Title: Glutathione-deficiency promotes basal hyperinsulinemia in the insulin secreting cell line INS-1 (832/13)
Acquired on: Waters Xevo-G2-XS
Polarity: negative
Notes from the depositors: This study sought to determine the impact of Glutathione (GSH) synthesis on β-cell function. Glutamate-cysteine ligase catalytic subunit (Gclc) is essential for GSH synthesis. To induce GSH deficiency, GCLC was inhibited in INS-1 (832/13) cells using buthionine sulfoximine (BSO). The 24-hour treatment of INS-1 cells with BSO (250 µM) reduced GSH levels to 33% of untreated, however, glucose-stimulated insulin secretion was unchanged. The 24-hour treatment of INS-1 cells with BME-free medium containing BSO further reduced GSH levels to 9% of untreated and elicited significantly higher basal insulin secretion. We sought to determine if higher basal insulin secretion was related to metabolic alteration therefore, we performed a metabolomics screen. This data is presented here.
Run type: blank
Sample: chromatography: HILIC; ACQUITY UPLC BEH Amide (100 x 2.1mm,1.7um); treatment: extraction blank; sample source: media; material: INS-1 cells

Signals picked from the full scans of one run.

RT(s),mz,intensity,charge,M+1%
241,203.082,1.4e6,1,10
241,116.049,5.3e4,1,8
241,367.106,1.2e5,1,11
245,313.098,1.1e5,1,13
245,283.163,5.7e4,1,13
245,130.089,2.9e6,1,11
245,130.350,8.1e4,-,-
245,215.033,6.1e4,1,6
245,136.107,5.3e4,-,-
247,251.071,7.9e4,-,-
255,130.089,2.7e6,1,11
255,130.350,7.7e4,-,-
257,283.163,8.2e4,1,12
257,299.138,2.2e6,1,12
257,637.240,9.1e4,1,22
257,566.166,7.8e4,1,19
257,552.150,6.1e4,1,18
257,299.454,5.3e4,-,-
258,214.049,1.9e5,1,7
258,228.063,6.2e5,1,7
258,495.089,6.7e4,1,13
258,410.002,7.0e4,1,9
258,507.979,6.4e4,1,11
259,424.017,1.7e5,1,9
259,521.993,1.4e5,1,11
259,326.041,5.0e4,1,9
260,450.922,1.5e6,1,7
260,254.967,7.6e5,1,5
260,338.928,7.0e5,1,5
260,646.876,5.7e5,1,10
260,548.898,5.5e5,1,8
260,436.906,5.3e5,1,6
260,632.860,2.9e5,1,9
260,534.883,2.2e5,1,8
260,744.853,2.1e5,1,13
260,240.952,1.4e5,1,5
260,730.838,1.4e5,1,12
260,842.833,8.5e4,1,17
260,324.913,8.2e4,1,6
260,828.817,7.1e4,1,15
260,451.135,6.6e4,-,-
260,422.891,6.4e4,1,8
260,618.846,6.3e4,1,11
260,353.287,5.8e4,-,-
261,352.946,2.4e6,1,6
261,156.991,1.7e6,1,3
261,142.973,2.6e5,-,-
261,882.769,8.8e4,1,15
261,868.752,6.5e4,1,14
261,980.745,5.5e4,1,16
261,784.788,5.5e4,1,13
263,246.023,2.8e5,-,-
263,218.103,2.4e5,1,7
263,317.094,4.6e5,1,10
263,232.004,1.2e5,1,6
264,335.051,1.8e6,1,10
264,148.043,6.9e5,1,4
264,405.109,1.4e5,1,12
264,319.080,1.0e5,-,-
265,251.071,5.1e4,1,10
276,367.106,1.1e6,1,11
276,366.109,2.4e5,-,-
276,215.033,2.2e5,-,-
276,217.028,6.0e4,-,-
276,307.084,8.8e4,1,9
276,164.071,5.0e4,-,-
277,383.067,5.9e5,1,15
277,323.045,1.2e5,1,12
277,293.033,7.4e4,1,13
277,443.121,6.1e4,1,20
278,263.060,5.4e4,1,13
278,156.989,7.7e4,1,5
279,271.107,2.4e5,1,9
279,214.049,7.7e4,-,-
279,365.054,7.2e4,-,-
280,116.071,1.7e6,1,4
280,335.102,1.4e5,1,13
280,218.022,9.6e4,1,9
280,251.107,6.5e4,1,9
280,437.051,2.5e5,1,13
280,278.042,7.8e4,1,11
281,180.067,2.9e6,1,13
281,399.097,1.8e6,1,15
281,399.297,9.0e4,1,15
281,163.039,1.3e5,-,-
281,421.076,9.5e4,1,16
281,360.129,6.8e5,1,12
281,383.122,2.1e5,1,16
281,179.055,1.7e5,-,-
284,383.063,6.6e4,-,-
285,367.106,1.9e6,1,12
285,366.111,4.3e5,-,-
285,215.033,1.5e5,1,5
286,529.177,8.5e4,1,23
286,259.119,5.7e5,1,12
286,326.126,2.9e6,1,18
286,282.134,1.4e6,1,12
286,206.081,1.1e6,1,9
286,675.238,3.7e5,1,25
286,144.082,1.5e5,1,8
286,186.092,1.5e5,1,11
286,555.194,8.2e4,1,28
286,326.454,6.5e4,1,31
286,691.211,6.1e4,1,29
286,652.223,5.1e4,1,31
287,477.150,2.8e5,1,16
288,308.097,1.1e5,1,12
288,357.105,5.0e4,1,14
288,365.134,9.5e4,-,-
288,307.084,8.3e4,-,-
289,128.036,2.6e6,1,7
289,280.060,7.8e4,-,-
289,128.296,5.9e4,-,-
289,279.060,1.1e6,-,-
291,388.117,3.4e5,1,11
291,322.067,8.9e4,1,8
292,530.240,1.6e5,1,18
292,513.145,1.4e5,1,13
292,564.221,1.1e5,1,21
292,603.232,7.4e4,1,24
293,237.254,5.9e6,-,-
293,475.188,8.2e5,1,15
294,240.092,8.5e5,-,-
294,239.236,5.9e5,-,-
294,240.228,2.3e5,-,-
294,240.863,9.2e4,-,-
294,238.100,4.9e6,-,-
294,239.093,3.8e6,-,-
294,237.447,1.5e6,-,-
294,238.249,1.4e6,-,-
294,241.089,2.3e5,-,-
294,239.378,1.0e5,-,-
294,193.064,5.1e4,1,7
294,207.081,5.8e4,1,9
295,498.178,3.6e6,-,-
295,757.256,2.9e6,1,34
295,757.531,1.9e5,1,6
295,757.764,6.2e4,-,-
295,757.886,5.0e4,-,-
295,499.172,3.0e6,1,23
295,1017.337,2.5e6,1,45
295,497.399,2.4e6,-,-
295,497.685,6.1e5,-,-
295,498.791,4.8e5,-,-
295,498.395,4.3e5,1,8
295,498.686,4.0e5,1,18
295,498.503,3.7e5,-,-
295,1017.658,1.6e5,1,10
295,497.795,1.0e5,-,-
295,499.811,5.9e4,-,-
295,579.176,2.5e6,1,13
295,839.259,1.6e6,1,26
295,921.261,7.8e5,1,26
295,1099.341,4.1e5,-,-
295,1003.264,3.6e5,1,28
295,1181.345,2.0e5,1,36
295,579.417,9.6e4,-,-
295,1101.336,9.4e4,-,-
295,661.439,8.5e4,-,-
295,259.073,8.1e4,-,-
295,305.255,6.9e4,-,-
296,319.096,7.9e6,1,13
296,497.176,7.4e6,-,-
296,401.096,1.9e6,1,6
296,661.179,1.8e6,1,18
296,743.183,1.4e6,1,18
296,319.421,2.1e5,-,-
296,483.320,1.2e5,-,-
296,401.300,8.0e4,-,-
296,307.077,5.5e4,1,10
296,483.099,2.8e6,1,10
296,565.102,2.4e6,1,13
296,1071.201,1.8e5,1,30
296,565.344,1.1e5,-,-
296,647.108,1.5e6,1,14
296,729.112,1.1e6,1,16
296,1081.089,8.9e4,1,26
296,999.085,8.1e4,1,28
296,917.078,7.2e4,1,23
296,835.075,6.4e4,1,20
296,811.116,9.4e5,1,18
296,893.120,6.6e5,1,20
296,975.125,3.2e5,1,25
296,1057.127,1.9e5,1,26
296,1163.092,8.1e4,1,33
297,1139.130,1.3e5,1,29
298,291.007,9.1e5,1,6
298,358.994,9.7e4,1,9
298,276.991,7.0e4,-,-
298,373.011,1.3e6,1,7
298,209.004,1.8e5,-,-
298,1053.000,1.4e5,-,-
301,388.224,5.2e4,-,-
301,307.027,6.9e4,-,-
301,223.170,6.4e4,-,-
302,1135.003,1.2e5,-,-
303,223.020,1.8e6,1,5
303,306.027,3.8e5,-,-
303,305.200,3.2e5,-,-
303,305.340,1.3e5,-,-
